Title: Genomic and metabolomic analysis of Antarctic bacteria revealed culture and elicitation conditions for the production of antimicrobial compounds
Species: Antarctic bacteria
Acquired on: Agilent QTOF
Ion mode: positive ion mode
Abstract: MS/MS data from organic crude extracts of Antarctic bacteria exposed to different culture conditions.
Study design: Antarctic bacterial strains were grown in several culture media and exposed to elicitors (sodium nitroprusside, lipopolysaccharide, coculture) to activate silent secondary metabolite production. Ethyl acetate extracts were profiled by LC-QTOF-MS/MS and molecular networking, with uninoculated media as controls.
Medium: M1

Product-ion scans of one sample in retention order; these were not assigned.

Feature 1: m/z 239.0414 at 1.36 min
strong (>30%): 51.0169 56.9361 68.0047 77.0330 91.0303 127.0386 131.0499 192.0472
medium (5-30%): 65.0303 89.0294 91.0463 93.9632 96.0705 139.0395

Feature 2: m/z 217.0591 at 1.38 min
strong (>30%): 63.0152 68.0040 75.0129 77.0311 89.0275
medium (5-30%): 51.0169 52.0237 54.0273 65.0301 66.0376 99.0133 104.0422 113.0214 126.0187

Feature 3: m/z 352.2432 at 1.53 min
strong (>30%): 70.0549 77.0324 103.0435 106.0490 116.0357 145.0575 158.0500 159.0695 189.0417 206.0521 209.0578 269.0802 270.0347
medium (5-30%): 171.9839

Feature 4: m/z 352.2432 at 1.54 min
strong (>30%): 55.0108 70.0571 95.0639 95.0738 103.0405 118.0476 120.0275 130.0469 142.0464
medium (5-30%): 81.0558 110.0432 149.0707 243.0635 266.9308

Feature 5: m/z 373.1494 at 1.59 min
strong (>30%): 67.0531 93.0466 105.0684 107.0483 120.0400 130.0611 131.0754 144.0788 171.9840 179.9975 186.1045 187.0707 216.0781 231.0879

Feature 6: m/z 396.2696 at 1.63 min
strong (>30%): 55.0181 67.0501 74.9295 77.0377 79.0533 81.0334 81.0679 118.0580 120.0763 138.0599 155.0628 168.0766 196.0878 197.0633

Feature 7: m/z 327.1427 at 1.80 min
strong (>30%): 55.0536 77.0371 103.0508 115.0527 116.0497 127.0520 129.0627 139.0529 140.0478 141.0553 142.0601 153.0548 154.0647 169.0800

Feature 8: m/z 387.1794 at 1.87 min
strong (>30%): 77.0303 79.0457 105.0582
medium (5-30%): 91.0443 103.0430 106.0604
weak (<5%): 51.0156 53.0321 78.0335 80.0482 104.0440

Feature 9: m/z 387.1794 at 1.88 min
strong (>30%): 79.0465 105.0584
medium (5-30%): 77.0297 91.0436 103.0427
weak (<5%): 51.0166 65.0309 78.0334 80.0482 81.0234 92.0499 93.0590 104.0500 106.0636

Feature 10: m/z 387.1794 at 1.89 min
strong (>30%): 77.0291 79.0450 105.0570
medium (5-30%): 91.0423 103.0432 106.0598
weak (<5%): 51.0181 65.0318 69.0250 80.0494 93.0602 104.0430 104.0550 187.0972

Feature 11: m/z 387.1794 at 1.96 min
strong (>30%): 77.0292 79.0451 105.0583
medium (5-30%): 91.0422 103.0423 106.0608
weak (<5%): 51.0171 57.0272 65.0301 69.0261 78.0347 93.0580 105.0977 120.0367

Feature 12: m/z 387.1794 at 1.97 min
strong (>30%): 77.0305 79.0454 105.0589
medium (5-30%): 53.0323 91.0447 103.0428 106.0611
weak (<5%): 65.0322 78.0314 80.0477 83.0389 92.0467 93.0593 119.0350

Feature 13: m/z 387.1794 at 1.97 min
strong (>30%): 77.0292 79.0457 105.0583
medium (5-30%): 78.0323 80.0480 103.0417 106.0587
weak (<5%): 51.0154 53.0318 55.0126 57.0250 69.0228 91.0436 104.0489

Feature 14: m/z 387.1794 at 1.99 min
strong (>30%): 77.0520 79.0678 105.0884
medium (5-30%): 103.0715 106.0910
weak (<5%): 51.0323 57.0794 65.0496 78.0563 81.0806 91.0704 93.0834 104.0762 129.0823

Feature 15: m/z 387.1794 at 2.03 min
strong (>30%): 77.0289 79.0457 105.0580
medium (5-30%): 91.0430 103.0414
weak (<5%): 53.0319 57.0614 65.0310 67.0554 80.0475 104.0463 106.0620 119.0337 133.0837

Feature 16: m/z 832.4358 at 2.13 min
strong (>30%): 163.0841 219.0168 231.0138 235.0497 249.1139 265.0167 289.1164 303.0376 305.0493 317.0486 333.0529 388.1245 403.2842 475.2093

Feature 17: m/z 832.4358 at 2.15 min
strong (>30%): 180.0923 203.0839 231.0194 232.0233 262.0079 264.0260 289.1086 289.1510 292.1786 303.0515 317.0572 334.2054 360.1796 388.1160

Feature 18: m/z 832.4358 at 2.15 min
strong (>30%): 106.0625 203.0776 207.1054 209.9431 218.0160 233.0275 235.0464 249.1159 261.1200 275.0399 276.0531 305.0534 317.0555 401.2684

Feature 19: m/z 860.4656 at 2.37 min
strong (>30%): 107.0102 165.0979 204.0761 205.0906 219.0294 261.0194 264.0249 276.0429 288.0408 303.0435 304.1642 305.0573 334.2039 431.3182

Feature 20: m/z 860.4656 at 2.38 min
strong (>30%): 203.0793 205.0110 205.0896 260.0158 264.0222 289.1109 304.0414 305.0520 317.0554 361.0347 431.3209 485.2255 501.2310 503.2444

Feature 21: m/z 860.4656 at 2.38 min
strong (>30%): 176.0671 192.0111 221.1236 223.0527 235.0467 277.0168 289.1122 303.0392 304.1563 317.0511 336.1881 431.3223 487.2508 503.2452

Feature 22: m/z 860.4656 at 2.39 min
strong (>30%): 194.0966 222.1199 231.0150 233.0311 235.0442 276.0528 289.1082 293.0505 305.1687 334.2063 347.1937 431.3257 501.2324 503.2557

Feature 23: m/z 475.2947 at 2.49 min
strong (>30%): 57.0792 77.0518
medium (5-30%): 55.0625 69.0809 78.0550 91.0706 95.0649 105.0852 152.0868 153.0935 175.0430 208.1369 221.1457 251.0887

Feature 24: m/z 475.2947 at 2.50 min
strong (>30%): 57.0797 77.0511
medium (5-30%): 91.0692 92.0711 117.0872 147.1425 152.0871 153.0944 154.0983 175.0463 251.0878
weak (<5%): 55.0626 95.0664 208.1324

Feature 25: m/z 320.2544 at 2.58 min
strong (>30%): 81.0692 120.0752 152.0587 177.0590
medium (5-30%): 77.0404 112.0048 142.0777

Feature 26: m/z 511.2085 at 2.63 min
strong (>30%): 57.0640 70.0583 71.0776 102.0769 167.8046
medium (5-30%): 55.0510 58.0611 88.0654 96.0803 109.0858 120.0303 133.9925 462.0232
weak (<5%): 221.0771

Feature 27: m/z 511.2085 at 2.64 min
strong (>30%): 57.0633 70.0568
medium (5-30%): 55.0448 60.0397 71.0765 73.0876 84.0688 88.0648 95.0730 130.0487 217.8087 221.0957 305.2393 496.2148

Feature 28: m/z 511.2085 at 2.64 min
strong (>30%): 57.0620 70.0562 88.0634
medium (5-30%): 69.0603 71.0740 93.0552 96.0676 101.0452 102.0726 103.0823 130.0469 144.0344 194.0600 264.0406

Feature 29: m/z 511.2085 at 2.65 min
strong (>30%): 57.0643 81.0600 88.0653
medium (5-30%): 55.0473 59.0423 70.0572 71.0804 87.0328 102.0776 109.0855 111.0251 129.0463 145.0756
weak (<5%): 410.2547

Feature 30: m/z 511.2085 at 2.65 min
strong (>30%): 57.0630 71.0767
medium (5-30%): 55.0487 69.0619 70.0564 73.0152 78.0303 81.0629 88.0649 89.0484 95.0793 102.0789 369.1125 399.3334
